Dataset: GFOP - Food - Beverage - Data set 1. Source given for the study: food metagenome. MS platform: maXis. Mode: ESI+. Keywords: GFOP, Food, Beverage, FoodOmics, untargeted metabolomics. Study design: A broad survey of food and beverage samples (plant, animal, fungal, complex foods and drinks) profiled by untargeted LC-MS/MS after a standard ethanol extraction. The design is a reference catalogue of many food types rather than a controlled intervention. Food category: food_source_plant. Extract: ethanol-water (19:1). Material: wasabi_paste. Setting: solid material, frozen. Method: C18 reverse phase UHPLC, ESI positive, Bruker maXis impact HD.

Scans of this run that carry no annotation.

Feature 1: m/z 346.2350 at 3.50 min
m/z, rel_int
86.098, 35
101.070, 19
142.121, 21
143.120, 10
149.012, 7
169.136, 5
187.145, 100
188.150, 7

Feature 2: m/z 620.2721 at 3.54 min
m/z, rel_int
289.943, 5
331.956, 12
351.963, 6
353.958, 4
393.972, 22
413.978, 14
415.972, 15
455.986, 16
457.984, 5
475.993, 20
477.990, 40
540.007, 100
541.009, 11
558.017, 33
559.022, 4

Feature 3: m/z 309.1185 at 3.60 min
m/z, rel_int
147.043, 15
149.013, 6
175.039, 30
176.039, 5
191.034, 5
207.066, 32
251.091, 100
252.094, 10

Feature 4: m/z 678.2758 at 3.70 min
m/z, rel_int
207.065, 13
251.092, 100
252.096, 13
310.167, 5
678.275, 13

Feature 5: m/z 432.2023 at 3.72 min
m/z, rel_int
219.081, 4
240.079, 5
268.075, 5
279.103, 9
281.080, 7
283.099, 5
296.105, 9
300.064, 5
311.091, 7
315.086, 17
316.092, 5
323.093, 6
324.095, 4
340.094, 7
343.118, 39
344.122, 7
355.118, 100
356.122, 22
373.129, 32
374.133, 6

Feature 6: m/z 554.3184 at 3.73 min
m/z, rel_int
116.074, 10
136.078, 6
149.014, 7
154.052, 8
169.135, 61
170.136, 6
175.040, 10
177.054, 7
197.130, 52
198.132, 10
207.066, 19
215.137, 8
228.088, 15
229.159, 7
298.171, 9
309.127, 6
326.173, 100
327.175, 19
411.259, 6
439.258, 12
440.258, 11

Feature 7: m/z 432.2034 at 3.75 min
m/z, rel_int
137.060, 6
240.078, 5
251.106, 9
264.080, 6
268.074, 10
279.105, 9
280.108, 7
281.081, 13
296.106, 13
300.062, 6
311.096, 9
315.085, 19
323.091, 7
324.097, 5
340.095, 11
343.121, 43
344.119, 9
355.118, 100
356.125, 16
371.115, 5
373.128, 31
374.132, 9

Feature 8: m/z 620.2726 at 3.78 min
m/z, rel_int
331.954, 4
369.134, 6
381.134, 100
382.138, 25
383.144, 6
393.972, 8
399.143, 5
413.978, 4
415.971, 5
455.987, 6
475.993, 8
477.989, 14
540.006, 37
558.016, 14
561.197, 67
562.200, 21
563.204, 5
620.270, 26

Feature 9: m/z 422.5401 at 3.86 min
m/z, rel_int
98.976, 15
112.993, 15
131.002, 100
149.015, 48
167.023, 28

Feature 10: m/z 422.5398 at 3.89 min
m/z, rel_int
131.000, 56
149.013, 100
167.023, 27
276.485, 14
297.489, 17
307.494, 21
318.494, 17

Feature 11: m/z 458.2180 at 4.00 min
m/z, rel_int
277.086, 4
309.112, 8
366.111, 7
369.134, 25
370.138, 6
381.134, 100
382.138, 25
399.145, 36
400.149, 8

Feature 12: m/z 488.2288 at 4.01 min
m/z, rel_int
86.099, 5
191.071, 5
192.080, 6
221.083, 14
275.103, 5
276.112, 7
292.110, 5
305.100, 5
307.132, 6
320.102, 6
321.108, 5
324.100, 6
339.122, 15
396.117, 10
399.144, 24
400.151, 7
411.144, 100
412.149, 36
413.147, 10
429.156, 29
430.160, 11
488.231, 9

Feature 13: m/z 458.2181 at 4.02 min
m/z, rel_int
277.087, 8
294.089, 4
309.113, 10
349.108, 4
366.112, 9
369.134, 31
370.137, 7
381.134, 100
382.137, 24
399.144, 32
400.148, 7

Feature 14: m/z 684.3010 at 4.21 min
m/z, rel_int
320.104, 6
339.122, 7
365.103, 12
367.123, 6
395.109, 6
398.136, 6
399.148, 11
409.124, 27
410.134, 33
411.141, 38
412.152, 9
427.145, 16
559.196, 6
595.216, 16
596.219, 7
607.215, 100
608.224, 44
622.026, 13
625.228, 92
626.231, 46
627.233, 9
684.299, 68

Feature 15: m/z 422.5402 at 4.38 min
m/z, rel_int
131.003, 100
149.012, 95
167.024, 22
276.483, 18
297.489, 18
298.493, 16
307.494, 18
318.496, 16
328.498, 23

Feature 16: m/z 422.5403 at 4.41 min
m/z, rel_int
100.991, 15
112.989, 19
131.002, 100
149.012, 91
167.023, 26
415.972, 17

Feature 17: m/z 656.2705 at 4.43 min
m/z, rel_int
147.046, 8
151.040, 7
179.070, 14
195.066, 100
196.068, 11
207.066, 35
403.137, 6
597.193, 16
598.199, 7
656.271, 23

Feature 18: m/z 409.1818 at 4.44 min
m/z, rel_int
175.040, 12
207.066, 19
223.041, 5
251.092, 100
252.095, 12
267.068, 25
268.074, 5

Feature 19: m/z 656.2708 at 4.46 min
m/z, rel_int
147.045, 12
151.040, 9
179.071, 12
195.066, 100
196.069, 12
207.066, 33
403.140, 4
597.197, 9
656.271, 14

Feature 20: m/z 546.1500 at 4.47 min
m/z, rel_int
119.051, 7
131.000, 6
147.045, 6
149.013, 7
175.038, 32
176.041, 5
207.066, 100
208.068, 15
281.030, 8
317.054, 7
341.057, 5
355.081, 7
373.081, 12
407.070, 5
425.079, 21
443.082, 6

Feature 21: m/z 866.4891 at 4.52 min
m/z, rel_int
866.489, 100

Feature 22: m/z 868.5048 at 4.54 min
m/z, rel_int
868.504, 100

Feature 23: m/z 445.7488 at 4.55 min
m/z, rel_int
85.030, 4
98.097, 2
221.081, 3
324.129, 2
373.218, 2
398.290, 2
398.343, 42
399.348, 16
445.748, 100

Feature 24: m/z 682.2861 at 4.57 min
m/z, rel_int
147.045, 8
179.071, 11
207.066, 28
221.082, 100
222.085, 13
403.140, 6
623.213, 18
624.216, 6
682.286, 20

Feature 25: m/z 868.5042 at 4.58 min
m/z, rel_int
868.375, 1
868.505, 100

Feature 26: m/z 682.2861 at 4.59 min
m/z, rel_int
147.045, 10
179.071, 12
207.066, 29
221.082, 100
222.085, 13
403.140, 4
623.213, 14
624.216, 5
682.286, 15

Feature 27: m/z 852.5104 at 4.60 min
m/z, rel_int
850.501, 1
852.510, 100

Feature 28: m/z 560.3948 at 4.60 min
m/z, rel_int
159.091, 3
560.395, 100

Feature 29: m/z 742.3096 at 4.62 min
m/z, rel_int
177.055, 6
207.066, 27
209.080, 9
251.092, 100
252.094, 16
742.309, 12

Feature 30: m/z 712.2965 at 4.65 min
m/z, rel_int
147.045, 5
179.071, 7
207.066, 21
251.092, 100
252.096, 15
403.140, 4
712.297, 13
